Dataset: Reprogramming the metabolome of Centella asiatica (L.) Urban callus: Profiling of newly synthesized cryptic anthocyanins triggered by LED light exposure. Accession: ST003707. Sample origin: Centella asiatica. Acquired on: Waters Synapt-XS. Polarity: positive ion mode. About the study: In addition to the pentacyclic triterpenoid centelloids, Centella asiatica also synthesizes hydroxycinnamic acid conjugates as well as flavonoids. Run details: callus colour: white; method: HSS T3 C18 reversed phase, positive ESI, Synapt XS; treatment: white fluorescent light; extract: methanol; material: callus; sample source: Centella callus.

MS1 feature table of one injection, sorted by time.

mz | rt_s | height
411.176 | 520 | 2.8e2
499.171 | 520 | 5.2e2
661.245 | 520 | 5.2e2
425.168 | 520 | 5.1e2
433.190 | 520 | 4.8e2
200.007 | 520 | 3.5e2
476.216 | 520 | 3.3e2
440.160 | 520 | 2.9e2
163.055 | 520 | 3.7e2
680.245 | 520 | 2.9e2
481.172 | 521 | 2.2e2
567.330 | 521 | 3.8e2
313.180 | 521 | 3.8e2
553.201 | 521 | 3.0e2
505.170 | 521 | 2.7e2
605.239 | 521 | 2.6e2
536.175 | 521 | 2.2e2
813.249 | 521 | 2.2e2
567.342 | 522 | 2.8e2
575.232 | 522 | 2.7e2
423.127 | 522 | 2.2e2
536.159 | 522 | 3.3e2
553.208 | 522 | 3.3e2
575.221 | 522 | 2.3e2
361.228 | 522 | 2.3e2
193.105 | 523 | 7.8e2
354.319 | 523 | 2.4e2
512.241 | 523 | 2.7e2
231.073 | 523 | 2.3e2
593.199 | 523 | 3.3e2
603.195 | 523 | 3.1e2
505.163 | 523 | 3.1e2
603.189 | 523 | 2.8e2
395.108 | 524 | 2.6e2
738.242 | 524 | 5.3e2
423.135 | 524 | 3.4e2
259.133 | 524 | 3.0e2
548.176 | 524 | 2.2e2
593.213 | 524 | 3.2e2
580.241 | 524 | 2.3e2
536.160 | 524 | 2.7e2
280.123 | 525 | 3.1e2
366.233 | 525 | 3.0e2
290.114 | 525 | 3.0e2
404.194 | 525 | 5.6e2
179.086 | 525 | 3.0e2
369.153 | 525 | 7.0e2
247.191 | 525 | 4.0e2
302.148 | 525 | 3.3e2
209.149 | 526 | 4.7e2
368.189 | 526 | 4.2e2
423.270 | 526 | 2.2e2
561.178 | 526 | 2.5e2
354.316 | 526 | 2.5e2
979.216 | 526 | 3.1e2
501.111 | 526 | 6.5e2
430.122 | 527 | 3.4e2
508.231 | 527 | 7.1e2
508.268 | 527 | 2.6e2
509.227 | 527 | 2.4e2
561.183 | 527 | 2.2e2
328.255 | 528 | 6.5e2
799.236 | 528 | 5.3e2
799.217 | 528 | 3.4e2
484.364 | 528 | 2.7e2
722.200 | 529 | 5.8e2
567.332 | 529 | 6.1e2
873.309 | 529 | 3.0e2
903.318 | 529 | 3.0e2
873.288 | 529 | 2.2e2
243.136 | 529 | 4.9e2
354.321 | 529 | 2.7e2
903.297 | 529 | 2.5e2
722.212 | 529 | 5.1e2
567.191 | 530 | 4.2e2
567.179 | 530 | 3.4e2
200.007 | 530 | 3.0e2
548.168 | 530 | 2.3e2
346.172 | 530 | 3.5e2
421.203 | 530 | 3.0e2
194.135 | 531 | 2.5e2
353.218 | 531 | 3.1e2
231.073 | 531 | 2.6e2
505.172 | 531 | 2.4e2
247.185 | 531 | 3.3e2
487.128 | 531 | 2.8e2
290.112 | 531 | 3.7e2
650.217 | 532 | 4.8e2
195.083 | 532 | 2.7e2
463.184 | 532 | 2.5e2
381.213 | 532 | 2.3e2
687.314 | 533 | 4.3e2
549.172 | 533 | 2.3e2
177.072 | 533 | 4.5e2
522.249 | 533 | 4.0e2
171.165 | 533 | 3.1e2
472.193 | 533 | 3.8e2
722.184 | 533 | 2.5e2
500.180 | 533 | 2.5e2
195.087 | 533 | 2.4e2
